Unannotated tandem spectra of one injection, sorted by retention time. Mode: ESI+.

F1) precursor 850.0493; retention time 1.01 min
808.0000: 100%
809.0043: 19%
675.9780: 15%
850.0475: 11%
810.0010: 6%
245.9385: 6%
319.9366: 6%
655.9855: 5%
693.9830: 5%
563.9626: 5%
247.9349: 4%
236.9593: 4%
165.9456: 3%
676.9747: 3%
583.9717: 3%
258.9624: 3%
451.9544: 3%
248.9128: 3%
175.9873: 3%
246.9211: 3%
429.9510: 2%
263.9514: 2%

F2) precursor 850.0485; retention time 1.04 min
807.9995: 100%
809.0073: 19%
675.9855: 12%
850.0479: 7%
245.9359: 7%
243.9420: 6%
563.9582: 5%
315.9456: 5%
693.9940: 4%
359.9415: 4%
248.9218: 4%
810.0082: 4%
543.9568: 4%
317.9423: 4%
246.9183: 3%
451.9460: 3%
319.9337: 3%
807.8979: 3%
431.9531: 2%
173.9912: 2%
595.0158: 2%
212.9168: 2%
227.9283: 2%
348.9789: 2%

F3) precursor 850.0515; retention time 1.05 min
808.0034: 100%
809.0056: 16%
675.9778: 15%
245.9402: 13%
850.0509: 7%
451.9565: 5%
543.9603: 4%
246.9342: 4%
317.9412: 3%
248.9155: 3%
563.9662: 3%
244.9312: 3%
167.9460: 3%
693.9919: 3%
225.9297: 2%
234.9651: 2%
185.9445: 2%
165.9454: 2%
319.9286: 2%

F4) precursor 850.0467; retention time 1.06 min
808.0002: 100%
809.0084: 15%
850.0548: 11%
245.9374: 9%
675.9816: 4%
182.9683: 3%
451.9549: 3%
543.9482: 3%
173.9998: 3%
563.9626: 3%
693.9918: 3%
319.9266: 3%
655.9668: 2%
810.0038: 2%
210.9202: 2%
243.9386: 2%
212.9190: 2%

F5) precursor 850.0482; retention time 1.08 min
808.0014: 100%
809.0083: 17%
850.0470: 13%
675.9788: 10%
245.9369: 7%
655.9832: 6%
246.9234: 6%
583.9782: 3%
175.9886: 3%
299.9236: 3%
182.9714: 3%
695.9901: 3%
227.9266: 3%
563.9652: 2%
676.9880: 2%
693.9957: 2%
543.9655: 2%
185.9471: 2%
431.9488: 2%

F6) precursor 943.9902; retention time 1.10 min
943.9910: 100%
133.9871: 11%
482.0746: 10%
163.9829: 9%
447.1946: 9%
862.7958: 9%
323.0642: 9%
332.8605: 9%
227.9286: 8%
373.9277: 8%
439.1273: 7%
544.9419: 7%
524.7637: 7%
738.7277: 7%
285.9714: 6%
871.9330: 6%
282.9695: 6%
455.8194: 5%
646.7549: 5%
277.0229: 5%
721.9586: 5%
802.9437: 5%
903.6142: 5%
145.0465: 4%
552.9763: 4%
702.9118: 3%

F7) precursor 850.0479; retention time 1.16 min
807.9983: 100%
809.0055: 24%
245.9384: 16%
850.0435: 16%
675.9757: 11%
243.9401: 7%
246.9227: 6%
175.9897: 6%
248.9184: 6%
299.9263: 5%
319.9343: 4%
266.9276: 4%
543.9567: 4%
563.9620: 4%
182.9771: 3%
227.9200: 2%
249.8995: 2%
694.0174: 2%
807.8029: 2%
264.9292: 2%
329.9869: 2%
234.9722: 2%
244.9235: 2%
655.9872: 2%
161.0245: 2%
328.9691: 2%

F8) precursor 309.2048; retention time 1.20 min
309.2023: 100%
307.2584: 15%
101.0603: 14%
266.9279: 14%
143.1331: 13%
107.0868: 12%
129.0558: 12%
191.0155: 11%
289.2009: 11%
135.0819: 11%
224.0783: 11%
101.0364: 10%
119.0828: 10%
221.1534: 10%
249.0696: 10%
168.9828: 10%
91.0546: 10%
97.0780: 10%
144.9898: 9%
262.0688: 9%
289.0458: 9%
134.0123: 9%
189.0334: 8%
97.0698: 8%
185.1299: 8%
111.0417: 7%
293.1675: 7%
299.0544: 7%

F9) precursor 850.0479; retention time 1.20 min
807.9996: 100%
809.0031: 19%
675.9775: 10%
245.9378: 9%
850.0490: 9%
810.0094: 4%
543.9631: 4%
451.9509: 3%
243.9402: 3%
693.9916: 3%
175.9882: 3%
563.9708: 3%
655.9658: 2%
247.9322: 2%
319.9347: 2%

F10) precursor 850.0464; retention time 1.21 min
807.9994: 100%
809.0041: 19%
850.0505: 15%
675.9819: 12%
246.9212: 4%
471.9587: 4%
245.9386: 3%
299.9231: 3%
810.0070: 3%
243.9399: 3%
175.9951: 2%
563.9657: 2%
234.9668: 2%
655.9838: 2%
676.9847: 2%

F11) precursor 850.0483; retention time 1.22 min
807.9997: 100%
809.0109: 13%
245.9367: 13%
675.9760: 9%
850.0421: 7%
246.9193: 7%
655.9752: 5%
175.9890: 5%
227.9252: 4%
563.9722: 3%
254.9731: 3%
583.9722: 3%
543.9625: 3%
263.9515: 2%
635.9650: 2%
248.9173: 2%
809.9897: 2%
247.9304: 2%

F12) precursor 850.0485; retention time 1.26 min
808.0040: 100%
809.0041: 18%
850.0470: 16%
675.9758: 8%
245.9368: 6%
359.9451: 5%
319.9371: 5%
185.9502: 5%
175.9891: 4%
339.9385: 4%
243.9415: 4%
809.9905: 4%
563.9689: 3%
247.9394: 3%
248.9186: 3%
693.9995: 3%
696.0007: 3%
583.9692: 3%
543.9569: 3%
227.9274: 3%
167.9409: 2%
655.9740: 2%
182.9679: 2%
431.9480: 2%
297.9311: 2%
317.9370: 2%

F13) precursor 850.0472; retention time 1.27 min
808.0011: 100%
808.9990: 19%
850.0467: 14%
246.9215: 10%
245.9367: 10%
675.9771: 8%
563.9653: 7%
655.9767: 6%
543.9587: 5%
248.9207: 5%
212.9178: 4%
175.9868: 3%
244.9234: 3%
451.9505: 3%
676.9843: 3%
635.9626: 2%
339.9470: 2%
810.0048: 2%
236.9642: 2%
299.9256: 2%
315.9460: 2%

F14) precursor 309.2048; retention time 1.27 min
309.2027: 100%
307.2275: 21%
81.0686: 14%
226.9970: 14%
97.1039: 13%
137.0744: 13%
165.9115: 13%
150.0285: 12%
163.9863: 12%
93.0124: 11%
275.2350: 11%
289.0291: 11%
143.0363: 10%
195.0156: 10%
161.0135: 10%
195.0981: 10%
197.0194: 10%
139.0114: 9%
244.8855: 9%
148.9913: 8%
195.0745: 8%
226.9030: 7%
266.0084: 7%
226.2000: 5%
231.7473: 4%
226.0331: 4%

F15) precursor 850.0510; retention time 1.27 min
807.9987: 100%
809.0020: 21%
675.9833: 14%
245.9359: 10%
850.0469: 6%
317.9402: 5%
212.9166: 5%
319.9318: 4%
451.9572: 4%
543.9512: 4%
810.0009: 4%
233.9825: 3%
263.9526: 3%
655.9645: 3%
765.9540: 3%
228.9100: 3%
563.9600: 3%
523.9669: 3%
243.9414: 2%
807.9165: 2%

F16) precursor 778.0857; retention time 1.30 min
693.9911: 100%
736.0374: 28%
243.9430: 19%
695.0000: 17%
449.9560: 13%
335.9485: 10%
530.6379: 8%
134.9832: 7%
515.0518: 7%
175.0346: 7%
228.9317: 7%
469.9644: 7%
309.9700: 6%
347.9877: 6%
470.9603: 6%
295.0260: 6%
441.0020: 6%
232.9140: 6%
300.9727: 6%
328.9711: 6%
319.9370: 6%
377.2703: 6%
264.9250: 6%
390.8967: 6%
643.2455: 5%
162.9605: 5%
327.9886: 5%
581.0035: 5%

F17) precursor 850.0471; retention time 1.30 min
808.0007: 100%
245.9384: 16%
675.9828: 13%
809.0026: 12%
850.0535: 6%
693.9838: 4%
299.9268: 4%
248.9174: 4%
563.9697: 3%
212.9179: 3%
227.9249: 3%
266.9300: 3%
230.9233: 3%
236.9550: 3%
256.9649: 3%
810.0107: 3%
543.9627: 2%
247.9320: 2%
246.9292: 2%
348.9762: 2%
676.9801: 2%
328.9637: 2%

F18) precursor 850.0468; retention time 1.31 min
807.9983: 100%
809.0070: 15%
850.0488: 13%
675.9833: 7%
245.9345: 6%
175.9877: 4%
299.9289: 3%
232.9220: 3%
563.9639: 3%
319.9375: 3%
212.9182: 2%
695.9778: 2%
173.9895: 2%
247.9361: 2%

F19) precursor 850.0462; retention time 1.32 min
807.9997: 100%
809.0031: 20%
850.0467: 12%
245.9354: 12%
675.9828: 8%
246.9275: 7%
248.9155: 6%
247.9357: 5%
185.9454: 4%
431.9533: 4%
227.9319: 3%
328.9648: 3%
563.9763: 3%
523.9525: 3%
543.9533: 3%
189.9442: 3%
583.9673: 3%
175.9885: 2%
266.9333: 2%
243.9441: 2%
317.9346: 2%
452.9207: 2%
694.0016: 2%
694.9704: 2%
297.9322: 2%
451.9861: 2%
696.0096: 2%

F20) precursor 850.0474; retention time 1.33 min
808.0013: 100%
809.0095: 17%
850.0471: 13%
675.9802: 11%
245.9388: 11%
212.9154: 6%
248.9208: 6%
227.9310: 5%
543.9610: 5%
246.9233: 4%
655.9725: 4%
693.9905: 4%
319.9298: 4%
359.9526: 4%
563.9670: 4%
431.9406: 3%
173.0079: 3%
337.9629: 3%
810.0078: 3%
299.9314: 3%
695.9922: 3%
807.8546: 2%
228.0572: 2%
320.9141: 2%
471.9536: 2%

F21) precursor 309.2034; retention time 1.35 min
309.2074: 100%
114.0970: 20%
293.1785: 16%
154.0838: 11%
173.0099: 10%
191.0672: 10%
235.0882: 9%
199.1629: 9%
206.0695: 8%
208.1482: 8%
217.1176: 8%
173.1324: 7%
294.1709: 7%
219.0159: 7%
221.1525: 7%
171.0586: 7%
200.9439: 7%
227.0399: 7%
79.0524: 6%
167.1017: 6%
224.1220: 6%
217.1590: 5%

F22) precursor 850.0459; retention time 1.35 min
808.0022: 100%
809.0025: 18%
850.0424: 16%
245.9346: 9%
675.9730: 9%
299.9267: 6%
266.9290: 4%
175.9967: 4%
319.9327: 4%
563.9705: 4%
359.9461: 4%
183.9546: 4%
212.9149: 4%
543.9547: 3%
655.9695: 3%
810.0128: 3%
317.9339: 3%
523.9503: 3%
247.9333: 3%
186.9484: 2%
403.9579: 2%
227.9251: 2%
289.9507: 2%
544.9614: 2%
340.9229: 2%

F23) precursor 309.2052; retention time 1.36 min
291.2341: 100%
260.9850: 84%
195.1037: 82%
113.0599: 65%
190.0555: 65%
244.0100: 61%
234.1971: 51%
299.1496: 47%
191.0065: 45%
235.0841: 45%
287.0479: 43%
234.9508: 41%
293.2728: 37%
281.0422: 31%

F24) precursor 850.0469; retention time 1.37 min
807.9990: 100%
850.0450: 16%
245.9386: 15%
809.0063: 12%
675.9764: 7%
246.9243: 6%
228.9107: 3%
328.9696: 2%
693.9903: 2%
543.9592: 2%

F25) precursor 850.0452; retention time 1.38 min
808.0001: 100%
808.9969: 16%
850.0455: 10%
675.9745: 10%
245.9401: 5%
243.9458: 4%
543.9659: 3%
246.9239: 3%
810.0124: 3%
676.9914: 3%
655.9794: 2%
471.9518: 2%

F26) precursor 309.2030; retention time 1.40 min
309.2063: 100%
178.9063: 11%
131.1090: 10%
208.0694: 9%
209.0710: 9%
287.0136: 8%
307.2393: 8%
89.0617: 8%
189.0139: 8%
209.9162: 7%
230.1600: 7%
115.0713: 7%
163.0393: 6%
233.2266: 6%
238.0755: 6%
159.0004: 6%
222.9162: 6%
117.0898: 6%
199.0616: 6%
162.0615: 5%
234.0623: 5%
154.0657: 5%
247.0775: 5%
176.0671: 4%
109.1021: 3%

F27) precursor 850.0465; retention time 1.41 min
808.0020: 100%
808.9991: 17%
245.9379: 14%
675.9795: 11%
850.0502: 11%
236.9612: 5%
543.9597: 5%
359.9465: 4%
411.9541: 4%
185.9516: 3%
212.9119: 3%
810.0159: 3%
563.9667: 3%
299.9282: 3%
247.9349: 3%
451.9466: 3%
173.9947: 3%
246.9183: 3%
339.9247: 3%
230.9275: 2%
633.5858: 2%
807.4783: 2%
254.9750: 2%
248.9188: 2%
391.9368: 2%
319.9333: 2%

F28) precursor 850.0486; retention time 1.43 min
808.0032: 100%
809.0053: 14%
245.9359: 14%
850.0428: 11%
675.9783: 8%
246.9232: 7%
320.9240: 4%
810.0009: 4%
175.9902: 4%
319.9317: 4%
299.9327: 3%
543.9608: 3%
655.9705: 3%
248.9117: 3%
235.9762: 3%
236.9637: 3%
431.9453: 3%
388.9972: 3%
676.9907: 2%
182.9726: 2%
212.9134: 2%
432.9442: 2%
337.9450: 2%
247.0067: 2%
359.9451: 2%
173.0819: 2%

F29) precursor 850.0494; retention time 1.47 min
808.0027: 100%
809.0016: 20%
675.9801: 16%
245.9376: 9%
543.9653: 8%
655.9798: 8%
563.9527: 4%
227.9291: 4%
471.9604: 4%
247.9371: 4%
694.0046: 4%
431.9487: 4%
339.9436: 3%
246.9205: 3%
451.9539: 3%
320.9199: 3%
236.9594: 3%
850.0394: 3%
175.9890: 3%
248.9194: 2%
676.9916: 2%
359.9493: 2%
299.9261: 2%

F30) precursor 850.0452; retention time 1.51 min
807.9982: 100%
809.0096: 17%
245.9361: 12%
850.0521: 9%
675.9850: 9%
319.9326: 5%
247.9313: 5%
563.9872: 5%
182.9701: 5%
175.9876: 4%
543.9612: 4%
246.9220: 4%
299.9214: 4%
234.9660: 4%
655.9771: 4%
693.9877: 4%
227.9284: 4%
451.9600: 3%
183.9535: 3%
320.9174: 3%
164.9575: 3%
248.9227: 3%
212.9128: 2%
431.9400: 2%
315.0529: 2%
225.9289: 2%
286.9379: 2%
456.9565: 2%

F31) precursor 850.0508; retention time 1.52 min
808.0015: 100%
809.0042: 19%
675.9777: 11%
850.0420: 11%
583.9721: 6%
245.9396: 6%
655.9630: 4%
243.9416: 4%
299.9290: 4%
543.9579: 4%
227.9257: 4%
236.9585: 3%
248.9168: 3%
809.9850: 3%
563.9703: 3%
246.9247: 3%
297.9338: 3%
695.9692: 2%
656.9893: 2%
676.9934: 2%
175.9902: 2%
358.9408: 2%
182.9695: 2%

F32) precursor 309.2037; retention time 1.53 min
309.2013: 100%
98.9820: 18%
290.2592: 16%
257.0843: 14%
307.1967: 14%
172.8586: 11%
173.0168: 11%
243.0593: 10%
143.1129: 9%
173.0948: 9%
197.0098: 9%
133.0860: 9%
195.1098: 8%
206.0953: 8%
172.0471: 7%
198.1845: 4%

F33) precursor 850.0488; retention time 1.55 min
808.0014: 100%
675.9819: 12%
809.0026: 12%
227.9265: 10%
246.9232: 10%
850.0468: 8%
299.9315: 6%
243.9383: 6%
245.9345: 6%
244.9232: 5%
563.9642: 5%
234.9611: 3%
319.9293: 3%
175.9919: 3%
655.9717: 3%
232.9185: 3%
228.9096: 3%
153.0068: 3%
185.9518: 3%
491.9607: 2%
635.9751: 2%
431.9559: 2%
807.9094: 2%
212.9183: 2%
260.9675: 2%
320.9244: 2%

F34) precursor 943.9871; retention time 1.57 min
943.9868: 100%
277.1073: 11%
293.2059: 11%
337.8202: 11%
822.6656: 10%
347.0177: 10%
82.9441: 10%
674.8851: 10%
468.9604: 9%
383.1677: 8%
567.2609: 8%
327.0068: 8%
366.1183: 8%
555.1269: 8%
302.0945: 8%
402.8810: 8%
471.0279: 8%
365.0449: 7%
669.7689: 7%
739.7037: 7%
936.7598: 7%
639.7072: 7%
732.9282: 7%
750.9852: 6%
459.8700: 5%
770.0457: 4%
771.8883: 3%

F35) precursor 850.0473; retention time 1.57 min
807.9988: 100%
850.0518: 16%
675.9708: 14%
809.0090: 13%
245.9344: 9%
246.9203: 6%
583.9699: 5%
182.9694: 5%
248.9238: 5%
185.9478: 4%
543.9663: 4%
563.9657: 4%
243.9436: 4%
320.9171: 4%
471.9518: 4%
319.9367: 4%
264.9394: 3%
809.9987: 3%
225.9322: 3%
807.9117: 3%
227.9235: 3%
361.0201: 3%
451.9464: 3%
167.9375: 3%
655.9709: 3%
575.0270: 2%
694.0151: 2%
244.9381: 2%

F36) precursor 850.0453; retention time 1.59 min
808.0005: 100%
809.0017: 15%
675.9844: 10%
850.0536: 9%
245.9364: 8%
693.9967: 5%
451.9551: 5%
225.9326: 3%
248.9193: 3%
246.9187: 3%
543.9512: 3%
317.9420: 2%
655.9664: 2%
563.9749: 2%
368.9807: 2%
523.9614: 2%
358.9314: 2%

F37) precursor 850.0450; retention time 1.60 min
807.9997: 100%
809.0069: 25%
245.9392: 12%
850.0517: 11%
675.9812: 10%
543.9623: 7%
212.9150: 5%
175.9886: 5%
563.9710: 5%
246.9223: 4%
227.9282: 4%
319.9346: 3%
247.9317: 3%
299.9220: 3%
185.9512: 3%
228.9098: 3%
151.0053: 3%
244.9292: 3%
451.9572: 3%
655.9746: 3%
328.9774: 3%
348.9820: 2%
248.9124: 2%
345.0151: 2%
452.9337: 2%

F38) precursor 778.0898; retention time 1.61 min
693.9886: 100%
736.0405: 29%
241.9458: 12%
233.9797: 10%
561.9683: 8%
243.9418: 7%
276.9755: 7%
273.9640: 7%
449.9782: 7%
310.9112: 6%
132.9926: 6%
514.4525: 6%
500.8666: 6%
693.6519: 6%
297.9303: 5%
164.9589: 5%
175.9895: 5%
299.9311: 5%
658.8494: 5%
236.9573: 5%
317.9526: 5%
336.9247: 5%
337.9436: 5%
371.1035: 5%
498.8171: 5%
541.9654: 5%
167.9388: 5%
377.2580: 5%

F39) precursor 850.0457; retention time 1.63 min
807.9977: 100%
809.0001: 17%
245.9371: 13%
675.9778: 8%
850.0375: 8%
246.9204: 7%
212.9145: 5%
563.9764: 5%
319.9317: 5%
236.9631: 5%
583.9750: 4%
810.0132: 4%
247.9296: 3%
471.9659: 3%
635.9799: 3%
321.9284: 3%
161.0359: 3%
235.9775: 3%
225.9304: 3%
543.9706: 2%
676.9778: 2%
544.9583: 2%
677.9694: 2%
227.9219: 2%
339.9357: 2%
208.9261: 2%
257.9431: 2%
523.9512: 2%

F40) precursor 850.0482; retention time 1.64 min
808.0007: 100%
245.9391: 19%
809.0042: 16%
675.9770: 13%
543.9579: 6%
182.9695: 6%
850.0460: 6%
247.9343: 5%
243.9418: 5%
246.9179: 5%
299.9261: 4%
563.9692: 4%
451.9524: 4%
339.9396: 3%
247.0137: 3%
227.9252: 3%
244.9244: 3%
523.9572: 3%
133.9833: 3%
175.9927: 3%
431.9550: 3%
266.9308: 3%
317.9412: 3%
250.9128: 3%
185.9481: 3%
359.9472: 2%
248.9100: 2%
320.9125: 2%

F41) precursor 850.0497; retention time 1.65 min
807.9995: 100%
809.0084: 21%
675.9775: 13%
245.9400: 11%
850.0460: 10%
175.9912: 6%
810.0056: 5%
212.9152: 5%
246.9205: 5%
247.9301: 4%
676.9865: 4%
299.9227: 4%
655.9789: 4%
244.9239: 3%
257.9347: 3%
563.9682: 3%
215.9748: 3%
263.9447: 3%
228.9111: 3%
210.9284: 3%
552.0057: 3%
185.9481: 3%
248.9187: 3%
317.9403: 3%
359.9452: 3%
182.9679: 2%
339.9352: 2%
544.9756: 2%

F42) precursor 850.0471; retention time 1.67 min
808.0012: 100%
809.0025: 21%
675.9775: 12%
850.0424: 9%
245.9410: 9%
563.9661: 8%
246.9218: 8%
247.9358: 6%
583.9858: 5%
175.9901: 5%
243.9426: 5%
182.9718: 4%
676.9902: 4%
319.9349: 3%
299.9314: 3%
655.9783: 3%
185.9535: 3%
248.9133: 3%
337.9443: 2%
523.9641: 2%
543.9487: 2%
340.9301: 2%
695.9828: 2%
810.0123: 2%
339.9471: 2%
225.9329: 2%
234.9581: 2%
227.9292: 2%

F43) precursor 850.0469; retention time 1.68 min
807.9999: 100%
809.0104: 17%
675.9836: 15%
245.9362: 14%
850.0535: 9%
243.9408: 5%
185.9512: 4%
227.9276: 4%
655.9788: 4%
299.9247: 4%
563.9664: 3%
359.9557: 3%
337.9497: 3%
248.9162: 3%
246.9214: 3%
247.9341: 3%
695.9888: 3%
250.9247: 3%
471.9713: 2%
175.9827: 2%
543.9554: 2%
232.9337: 2%
411.9423: 2%
693.9910: 2%

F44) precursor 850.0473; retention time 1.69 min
808.0015: 100%
808.9971: 17%
245.9363: 13%
246.9226: 9%
850.0551: 7%
675.9901: 7%
212.9150: 7%
175.9877: 6%
299.9308: 5%
247.9313: 4%
694.0005: 4%
359.9455: 4%
810.0242: 4%
583.9728: 3%
164.9610: 3%
245.9111: 3%
655.9727: 3%
451.9614: 3%
194.0028: 3%
236.9617: 3%
243.9449: 3%
543.9681: 3%
563.9595: 3%
235.9751: 3%
227.9309: 2%
154.9961: 2%

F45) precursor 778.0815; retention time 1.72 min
693.9899: 100%
736.0358: 64%
694.9956: 23%
268.9555: 15%
243.9377: 14%
296.1371: 13%
561.9756: 11%
246.9223: 11%
315.9448: 11%
541.9665: 11%
156.9130: 11%
188.9567: 10%
165.0748: 10%
511.4719: 10%
227.9237: 10%
297.9289: 9%
322.9529: 9%
432.0880: 9%
460.8763: 9%
737.0349: 8%
131.9527: 8%
223.9420: 8%
234.9658: 8%
420.9577: 8%
248.9232: 7%
347.9951: 7%
429.9600: 7%
562.9558: 7%

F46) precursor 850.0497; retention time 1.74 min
807.9992: 100%
809.0048: 21%
675.9815: 14%
850.0438: 8%
359.9442: 4%
319.9377: 4%
175.9899: 4%
543.9664: 4%
693.9922: 4%
451.9509: 4%
243.9443: 3%
245.9411: 3%
655.9911: 3%
563.9649: 3%
247.9315: 3%
210.9217: 2%
297.9248: 2%
523.9650: 2%
807.8691: 2%
228.9070: 2%
212.9157: 2%
696.0121: 2%

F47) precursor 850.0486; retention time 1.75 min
807.9999: 100%
809.0042: 20%
850.0444: 13%
675.9785: 9%
245.9364: 6%
185.9514: 6%
248.9180: 4%
246.9214: 4%
317.9401: 4%
563.9706: 3%
232.9212: 3%
299.9285: 3%
810.0066: 3%
175.9883: 3%
451.9565: 3%
210.9183: 3%
676.9731: 3%
266.9295: 2%
693.9996: 2%
228.9069: 2%
319.9364: 2%
808.1923: 2%

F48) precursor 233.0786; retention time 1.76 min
233.0809: 100%
217.1108: 67%
129.0547: 20%
117.9946: 14%
217.1426: 14%
130.0238: 13%
229.9963: 13%
217.0784: 13%
152.9509: 11%
88.0703: 10%
128.9828: 10%
157.0952: 10%
209.0415: 10%
172.0749: 9%
83.0479: 9%
172.1379: 9%
205.9580: 9%
206.9759: 8%
111.1150: 7%
219.9297: 7%
105.0354: 6%
171.1365: 5%

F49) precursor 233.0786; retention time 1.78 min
217.1083: 100%
233.0779: 56%
97.9950: 20%
171.1592: 20%
198.1472: 18%
118.0001: 17%
132.9542: 17%
188.9636: 17%
74.9319: 16%
143.0285: 16%
155.9740: 16%
115.0733: 15%
173.0768: 15%
127.0773: 14%
224.9965: 13%
211.9765: 13%
229.9980: 13%
164.0335: 12%
199.1013: 12%
162.9667: 11%
205.0855: 11%
140.0708: 10%
226.8195: 10%
94.9790: 10%
99.9863: 10%
206.9712: 10%
115.0501: 10%
81.1059: 8%

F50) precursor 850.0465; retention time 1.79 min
808.0019: 100%
809.0032: 20%
246.9247: 11%
850.0405: 10%
245.9395: 7%
675.9813: 6%
563.9514: 5%
543.9574: 5%
299.9304: 3%
227.9229: 3%
244.9220: 3%
228.9119: 3%
247.9239: 3%
319.9346: 2%
693.9888: 2%
234.9642: 2%
523.9527: 2%
583.9802: 2%
317.9332: 2%
469.9624: 2%

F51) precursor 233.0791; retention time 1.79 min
233.0820: 100%
217.1064: 50%
188.9716: 14%
197.1178: 13%
111.0425: 12%
155.0744: 12%
179.0173: 12%
216.1230: 11%
181.0365: 11%
151.1429: 10%
212.9487: 10%
230.0037: 10%
215.1689: 9%
95.0841: 8%
227.9536: 5%

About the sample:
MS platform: maXis
Study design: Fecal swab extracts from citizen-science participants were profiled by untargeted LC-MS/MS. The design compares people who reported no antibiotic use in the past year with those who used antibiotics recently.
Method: RP C18 LC-MS/MS positive, maXis qTOF
Run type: blank
Dataset: AMG 500 antibiotics 09222016
Keywords: Fecal, American Gut, antibiotic
